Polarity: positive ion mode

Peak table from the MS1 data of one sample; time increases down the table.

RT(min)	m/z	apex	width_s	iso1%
0.14	130.966	4.4e1	25	-
0.14	112.959	1.6e1	6	-
0.15	143.961	2.0e1	4	-
0.18	158.958	7.4e1	5	-
0.20	142.960	1.7e1	13	-
0.21	128.951	3.6e1	9	-
0.21	186.959	2.5e1	5	-
0.25	145.927	2.3e1	5	-
0.25	143.957	2.2e1	5	-
0.27	158.961	6.6e1	19	-
0.29	135.946	1.5e1	9	-
0.32	143.960	1.8e1	6	-
0.33	117.934	2.2e1	15	-
0.36	117.939	2.2e1	4	-
0.37	128.949	3.5e1	2	-
0.40	157.999	1.8e1	12	-
0.42	186.954	2.5e1	5	-
0.45	143.958	2.0e1	5	-
0.51	117.934	2.6e1	4	-
0.52	158.959	6.3e1	4	-
0.62	130.965	3.2e1	9	-
0.62	128.951	3.1e1	8	-
0.63	158.962	6.7e1	5	-
0.66	186.954	2.0e1	4	-
0.68	146.163	5.9e1	3	-
0.70	525.899	8.4e1	4	-
0.70	100.024	5.2e1	5	-
0.70	298.940	3.9e1	3	-
0.70	758.811	2.9e1	3	-
0.71	269.949	8.1e1	4	-
0.71	702.780	7.8e1	3	-
0.71	755.823	6.9e1	3	-
0.71	557.857	6.7e1	4	-
0.71	610.873	6.7e1	4	-
0.71	110.263	6.5e1	3	-
0.71	452.893	6.1e1	5	-
0.71	611.885	5.7e1	4	-
0.71	123.040	4.2e1	5	-
0.71	868.820	4.2e1	3	-
0.71	683.811	4.1e1	2	-
0.71	297.940	4.0e1	4	-
0.71	170.065	2.8e1	4	-
0.71	153.033	2.8e1	4	-
0.71	711.800	2.6e1	4	-
0.71	679.823	2.4e1	3	-
0.71	354.930	2.3e1	2	-
0.71	156.016	2.0e1	3	-
0.71	943.755	1.9e1	3	-
0.71	513.804	1.7e1	3	-
0.72	255.939	7.9e1	4	-
0.72	441.867	7.1e1	4	-
0.72	614.859	5.5e1	4	-
0.72	870.810	5.1e1	3	-
0.72	443.869	4.8e1	3	-
0.72	703.771	4.5e1	4	-
0.72	582.883	4.5e1	4	-
0.72	222.906	4.2e1	3	-
0.72	116.986	3.9e1	5	-
0.72	727.839	3.8e1	4	-
0.72	105.004	3.5e1	4	-
0.72	271.939	3.3e1	3	-
0.72	899.773	3.1e1	3	-
0.72	110.308	2.8e1	3	-
0.72	842.810	2.7e1	2	-
0.72	678.814	2.7e1	3	-
0.72	152.039	2.6e1	4	-
0.72	812.813	2.0e1	3	-
0.73	411.921	8.2e1	3	-
0.73	701.791	6.9e1	3	-
0.73	215.912	6.8e1	4	-
0.73	416.860	5.5e1	4	43
0.73	244.870	5.1e1	3	-
0.73	300.901	4.5e1	4	-
0.73	133.000	3.9e1	4	-
0.73	483.846	3.5e1	4	-
0.73	115.989	3.5e1	4	-
0.73	681.811	3.3e1	3	-
0.73	568.835	3.0e1	3	-
0.73	117.946	3.0e1	3	-
0.73	367.866	2.7e1	3	-
0.73	652.822	1.7e1	4	-
0.74	233.917	1.9e1	4	-
0.78	358.832	8.3e1	3	-
0.78	223.022	4.4e1	2	-
0.79	207.891	6.9e1	2	-
0.80	958.463	8.2e1	3	-
0.83	105.110	8.6e1	3	-
0.85	134.045	6.9e1	13	-
0.85	223.969	5.0e1	2	-
0.85	312.822	2.8e1	3	-
0.86	149.065	7.5e1	4	-
0.86	252.972	6.6e1	4	-
0.86	177.060	4.8e1	2	-
0.87	222.985	5.0e1	4	-
0.87	524.817	1.9e1	3	-
0.88	203.049	3.5e1	4	-
0.89	249.034	8.0e1	3	-
0.91	264.019	7.4e1	7	-
0.92	1750.507	7.3e1	3	64
0.93	261.033	8.3e1	4	-
